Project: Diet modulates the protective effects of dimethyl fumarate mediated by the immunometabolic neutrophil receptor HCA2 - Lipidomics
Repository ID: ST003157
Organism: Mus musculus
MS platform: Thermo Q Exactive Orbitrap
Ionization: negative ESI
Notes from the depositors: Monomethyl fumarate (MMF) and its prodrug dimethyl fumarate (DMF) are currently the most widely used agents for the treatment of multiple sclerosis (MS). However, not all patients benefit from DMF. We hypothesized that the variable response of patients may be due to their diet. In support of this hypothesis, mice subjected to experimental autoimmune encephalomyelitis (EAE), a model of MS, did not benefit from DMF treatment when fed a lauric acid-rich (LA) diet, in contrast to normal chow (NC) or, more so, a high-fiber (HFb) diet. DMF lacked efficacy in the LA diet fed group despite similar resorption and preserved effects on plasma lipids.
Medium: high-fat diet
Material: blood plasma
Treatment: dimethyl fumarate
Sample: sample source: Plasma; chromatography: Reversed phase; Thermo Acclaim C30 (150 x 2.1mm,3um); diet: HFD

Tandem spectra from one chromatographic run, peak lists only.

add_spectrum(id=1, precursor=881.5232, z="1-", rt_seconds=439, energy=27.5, Mz=np.array([91.971,91.978,96.927,112.987,225.766,232.288,295.772,522.116,710.971,714.109,841.688]), relInt=np.array([26,52,11,100,14,11,11,12,12,14,12]))

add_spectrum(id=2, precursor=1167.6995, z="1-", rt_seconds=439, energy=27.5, Mz=np.array([87.009,91.973,91.979,129.864,136.084,306.083,554.499,584.756,691.534,717.382,908.430]), relInt=np.array([37,79,66,28,26,100,34,34,40,33,34]))

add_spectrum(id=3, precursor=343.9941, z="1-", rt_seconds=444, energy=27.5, Mz=np.array([91.973,91.979,101.098,103.921,224.876,256.016,296.899,300.006,343.996]), relInt=np.array([41,41,18,22,20,66,19,100,69]))

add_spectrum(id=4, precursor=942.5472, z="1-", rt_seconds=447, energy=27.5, Mz=np.array([91.976,112.987,406.037,659.449]), relInt=np.array([19,100,4,4]))

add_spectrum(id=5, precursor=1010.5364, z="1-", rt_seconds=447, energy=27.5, Mz=np.array([91.976,112.987,180.850,180.977,303.234,569.725,735.218]), relInt=np.array([25,100,4,5,6,5,5]))

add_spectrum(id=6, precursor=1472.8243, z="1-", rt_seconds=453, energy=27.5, Mz=np.array([113.026,116.037,119.037,154.053,158.048,170.105,262.094,306.084,620.018,638.550,1165.749,1239.635,1317.197,1472.824]), relInt=np.array([9,10,7,10,20,8,12,100,7,10,10,7,7,81]))

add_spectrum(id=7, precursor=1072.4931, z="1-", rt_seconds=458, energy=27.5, Mz=np.array([91.977,112.987,170.004,192.929,213.956,248.960]), relInt=np.array([59,100,12,10,12,15]))

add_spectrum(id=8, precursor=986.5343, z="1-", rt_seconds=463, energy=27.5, Mz=np.array([91.937,91.975,112.987,386.216,620.574]), relInt=np.array([2,24,100,3,3]))

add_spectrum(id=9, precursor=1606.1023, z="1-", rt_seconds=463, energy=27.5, Mz=np.array([122.904,126.404,156.236,180.162,198.782,208.977,253.218,258.381,279.233,280.237,303.234,304.236,488.985,616.668,740.526,741.530,790.542,791.541]), relInt=np.array([4,4,5,5,6,5,25,6,100,15,77,15,8,8,18,14,12,14]))

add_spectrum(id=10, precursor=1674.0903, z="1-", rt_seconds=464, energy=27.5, Mz=np.array([117.180,142.135,145.195,146.711,170.336,185.363,188.314,289.105,305.763,427.982,1062.174,1139.442]), relInt=np.array([48,56,50,55,55,64,58,79,70,87,92,100]))

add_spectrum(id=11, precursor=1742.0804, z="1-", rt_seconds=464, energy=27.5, Mz=np.array([120.532,131.472,147.259,163.977,190.041,203.294,210.556,267.154,282.081,305.375,859.703,1110.764]), relInt=np.array([49,42,63,53,56,70,68,87,68,81,100,98]))

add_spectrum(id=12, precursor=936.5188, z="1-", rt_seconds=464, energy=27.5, Mz=np.array([91.973,107.007,112.987,367.716,388.761,553.261,757.875,920.379]), relInt=np.array([41,8,100,9,10,10,9,11]))

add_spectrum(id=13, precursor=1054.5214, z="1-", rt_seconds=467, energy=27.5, Mz=np.array([75.083,84.005,91.973,112.987,174.016,180.975,331.925,353.352,400.206,407.109,779.355]), relInt=np.array([5,4,16,100,5,8,5,5,5,5,5]))

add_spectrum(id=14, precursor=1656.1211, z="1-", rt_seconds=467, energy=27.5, Mz=np.array([162.180,162.205,167.694,209.846,221.605,237.313,259.241,279.233,280.238,303.233,304.238,305.384,504.311,790.539,791.547,802.877,1365.299,1400.169]), relInt=np.array([4,4,6,5,5,6,8,47,10,100,23,5,7,20,13,8,8,8]))

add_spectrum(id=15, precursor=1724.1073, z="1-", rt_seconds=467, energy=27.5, Mz=np.array([137.584,156.589,205.076,239.591,251.008,303.234,328.595,384.825,694.230]), relInt=np.array([25,30,32,39,32,100,31,40,49]))

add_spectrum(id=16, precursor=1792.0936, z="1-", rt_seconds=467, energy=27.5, Mz=np.array([132.860,139.625,142.393,150.072,175.806,231.979,267.011,343.830,673.817,909.821]), relInt=np.array([37,45,51,55,58,63,67,82,81,100]))

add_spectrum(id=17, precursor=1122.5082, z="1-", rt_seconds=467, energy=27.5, Mz=np.array([86.066,91.976,102.947,112.987,180.975,228.248,229.783,248.959,348.962,349.656,359.238,731.315,793.893,947.686,1004.607,1009.021]), relInt=np.array([7,29,6,100,16,7,7,9,7,7,7,9,7,8,8,9]))

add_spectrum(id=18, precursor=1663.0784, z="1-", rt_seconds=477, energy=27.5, Mz=np.array([123.733,141.792,142.625,174.220,197.974,214.663,241.013,297.500,369.778,454.074,459.740,857.520]), relInt=np.array([36,34,30,39,52,43,48,48,46,50,59,100]))

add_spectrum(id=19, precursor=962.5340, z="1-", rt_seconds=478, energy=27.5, Mz=np.array([91.977,112.987,174.852,279.232,375.033,427.888,869.480,910.313]), relInt=np.array([28,100,4,7,3,4,4,4]))

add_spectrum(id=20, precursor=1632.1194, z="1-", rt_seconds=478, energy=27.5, Mz=np.array([114.015,131.120,193.246,195.446,196.015,199.114,274.941,279.233,303.233,327.440,463.373,504.297,514.911,766.536,888.743]), relInt=np.array([11,12,15,14,14,16,18,100,70,18,19,21,21,25,23]))

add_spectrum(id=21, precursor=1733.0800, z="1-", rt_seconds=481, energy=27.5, Mz=np.array([209.560,241.013,265.982,279.351,281.249,303.234,318.840,383.013,417.248,579.295,726.994,799.916,883.533,1451.018,1680.220]), relInt=np.array([8,17,6,7,19,16,8,9,9,12,10,11,100,13,11]))

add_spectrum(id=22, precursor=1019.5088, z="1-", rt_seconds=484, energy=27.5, Mz=np.array([91.973,152.997,237.759,241.012,281.248,303.234,417.242,579.297,724.121,883.531,906.383,923.067,940.521]), relInt=np.array([50,17,12,31,46,56,29,29,14,100,14,15,15]))

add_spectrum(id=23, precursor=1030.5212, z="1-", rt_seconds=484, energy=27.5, Mz=np.array([91.973,91.979,112.987,180.974,232.783,718.309]), relInt=np.array([17,9,100,14,7,6]))

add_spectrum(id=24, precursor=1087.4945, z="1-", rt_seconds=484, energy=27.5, Mz=np.array([91.978,135.006,160.047,241.012,281.250,303.233,330.982,392.949,393.005,417.241,851.295,883.539,889.338,1032.574]), relInt=np.array([44,14,13,23,29,24,15,15,14,17,16,100,16,16]))

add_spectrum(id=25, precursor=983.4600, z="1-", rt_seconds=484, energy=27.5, Mz=np.array([88.076,91.973,91.979,101.048,103.074,231.278,261.218,418.358,429.242,563.052]), relInt=np.array([29,100,54,29,29,32,31,33,32,31]))

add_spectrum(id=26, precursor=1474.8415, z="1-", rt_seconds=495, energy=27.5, Mz=np.array([113.026,116.037,119.036,142.052,143.036,158.047,161.047,164.180,170.047,179.057,199.160,202.073,218.067,262.093,270.079,306.083,351.038,357.289,394.219,640.569,784.624,802.609,964.681,1118.568,1167.750,1402.427,1422.546,1474.839]), relInt=np.array([10,8,7,4,4,21,4,4,3,5,4,6,9,7,5,100,4,4,4,9,4,6,10,4,21,4,5,80]))

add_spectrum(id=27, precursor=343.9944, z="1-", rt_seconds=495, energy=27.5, Mz=np.array([91.973,91.980,103.922,227.984,256.016,292.722,300.005,343.996]), relInt=np.array([100,35,25,43,33,27,79,39]))

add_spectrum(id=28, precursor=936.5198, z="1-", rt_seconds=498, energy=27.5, Mz=np.array([91.975,112.987,133.875,206.812]), relInt=np.array([25,100,5,5]))

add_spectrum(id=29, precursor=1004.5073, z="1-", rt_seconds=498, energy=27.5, Mz=np.array([91.976,109.876,112.987,180.974,211.995,224.145,409.828,469.458,747.165,1000.184]), relInt=np.array([25,6,100,8,6,6,6,8,7,7]))

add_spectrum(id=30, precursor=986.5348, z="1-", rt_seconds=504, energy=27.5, Mz=np.array([91.973,112.987,126.837,175.807,521.839,596.440,699.096]), relInt=np.array([20,100,5,5,7,6,7]))

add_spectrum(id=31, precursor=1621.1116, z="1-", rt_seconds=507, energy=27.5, Mz=np.array([112.987,128.080,150.339,181.845,227.723,241.460,272.783,279.233,304.933,404.653,452.857,687.545,774.381,1029.922]), relInt=np.array([67,5,6,7,7,6,6,9,7,7,7,100,10,13]))

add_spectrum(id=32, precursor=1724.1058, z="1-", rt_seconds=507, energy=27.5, Mz=np.array([131.632,132.718,141.527,167.903,327.235,354.830,362.074,367.094,417.960,589.602,759.826,1226.749,1228.793]), relInt=np.array([43,40,45,53,97,72,89,73,75,77,98,96,100]))

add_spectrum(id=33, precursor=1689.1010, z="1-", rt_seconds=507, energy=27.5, Mz=np.array([131.835,235.721,551.560,687.546,800.591,1022.379,1522.738,1573.020]), relInt=np.array([32,39,47,100,64,60,77,69]))

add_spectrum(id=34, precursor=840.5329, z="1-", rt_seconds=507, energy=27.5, Mz=np.array([91.974,93.031,117.932,168.045,255.233,256.178,283.244,303.283,327.233,342.883,356.725,458.225,480.312]), relInt=np.array([66,23,22,27,100,26,61,22,80,28,24,26,30]))

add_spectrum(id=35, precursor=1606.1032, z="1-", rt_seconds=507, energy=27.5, Mz=np.array([151.295,163.330,191.001,214.479,255.232,277.217,283.243,440.220,1067.184,1300.830,1418.983]), relInt=np.array([34,36,48,52,69,81,60,60,67,82,100]))

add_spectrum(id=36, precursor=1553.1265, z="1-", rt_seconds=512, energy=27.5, Mz=np.array([168.044,255.233,283.244,327.233,328.238,687.545,688.549,790.551,791.542]), relInt=np.array([16,4,3,5,3,100,69,2,2]))

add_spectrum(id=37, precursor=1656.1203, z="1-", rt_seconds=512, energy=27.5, Mz=np.array([123.383,145.592,152.579,155.439,188.002,204.088,229.197,255.233,283.243,327.233,395.964,480.310,484.087,488.095,527.795,592.452,691.367,790.538,960.707,1355.697,1474.039]), relInt=np.array([3,4,4,4,4,4,5,72,36,100,5,17,6,5,6,6,7,52,7,6,7]))

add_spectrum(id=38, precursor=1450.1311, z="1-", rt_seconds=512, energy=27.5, Mz=np.array([168.044,687.545]), relInt=np.array([9,100]))

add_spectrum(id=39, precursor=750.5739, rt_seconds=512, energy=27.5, Mz=np.array([78.960,91.974,91.980,168.044,169.048,170.049,224.071,227.202,255.205,255.233,452.282,688.545,689.553,690.556]), relInt=np.array([6,16,3,21,4,4,2,61,3,100,5,4,6,60]))

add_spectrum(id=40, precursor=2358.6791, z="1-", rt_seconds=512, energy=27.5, Mz=np.array([168.044,168.679,180.822,212.106,214.822,234.358,267.208,267.943,303.237,327.233,687.544,688.549,708.532,713.672,2172.767]), relInt=np.array([12,4,5,4,4,5,5,5,6,15,100,15,6,6,8]))

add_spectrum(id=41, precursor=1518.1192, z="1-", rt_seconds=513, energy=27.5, Mz=np.array([112.987,114.251,183.976,247.267,439.119,445.294,687.546,984.726,1176.873,1311.761,1359.972,1383.689]), relInt=np.array([76,18,21,19,20,18,100,23,23,22,22,23]))

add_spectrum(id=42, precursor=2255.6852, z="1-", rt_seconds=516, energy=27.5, Mz=np.array([201.725,270.538,348.644,421.458,595.566,606.986,687.544,688.561,808.714,1017.821,1426.571,1760.387]), relInt=np.array([16,19,21,27,29,30,100,26,28,30,30,34]))

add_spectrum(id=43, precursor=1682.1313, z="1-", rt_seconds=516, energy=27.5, Mz=np.array([139.078,255.233,281.247,283.244,327.233,328.237,334.360,560.551,716.887,886.053,1025.309]), relInt=np.array([15,35,48,53,100,21,22,23,25,23,23]))

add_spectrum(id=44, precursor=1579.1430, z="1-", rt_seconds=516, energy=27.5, Mz=np.array([119.857,147.671,151.818,168.044,173.691,183.233,212.494,270.642,296.476,376.628,394.948,442.441,516.050,687.545]), relInt=np.array([3,3,4,10,4,4,5,5,6,6,6,6,6,100]))

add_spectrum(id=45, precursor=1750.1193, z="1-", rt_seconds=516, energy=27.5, Mz=np.array([121.206,126.504,225.279,643.075,1497.173]), relInt=np.array([38,37,58,75,100]))

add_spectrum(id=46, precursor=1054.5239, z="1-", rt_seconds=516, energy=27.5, Mz=np.array([91.975,112.987,188.156,238.153,343.313,506.094,616.925,847.837,864.306]), relInt=np.array([51,100,12,11,11,13,12,12,12]))

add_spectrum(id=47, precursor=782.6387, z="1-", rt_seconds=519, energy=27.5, Mz=np.array([78.959,91.973,168.044,722.617]), relInt=np.array([13,2,50,100]))

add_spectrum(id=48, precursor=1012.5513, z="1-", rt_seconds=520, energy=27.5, Mz=np.array([90.906,91.974,112.987,269.297]), relInt=np.array([9,50,100,12]))

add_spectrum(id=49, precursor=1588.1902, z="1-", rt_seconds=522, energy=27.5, Mz=np.array([109.948,112.987,139.984,168.043,170.208,180.541,181.769,184.076,193.257,210.919,227.952,303.821,722.618,741.497]), relInt=np.array([5,7,6,10,7,6,6,6,7,7,7,8,100,9]))

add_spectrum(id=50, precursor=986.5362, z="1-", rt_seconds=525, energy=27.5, Mz=np.array([91.973,91.979,101.014,112.987,129.880,160.955,301.223,780.552,954.664]), relInt=np.array([100,41,23,34,23,31,32,25,26]))

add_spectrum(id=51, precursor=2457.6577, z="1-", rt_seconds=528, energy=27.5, Mz=np.array([183.402,255.234,303.234,304.236,590.498,766.542,1031.599,1053.209,1297.543,1402.743,2044.878]), relInt=np.array([13,33,100,18,19,63,22,21,24,28,24]))
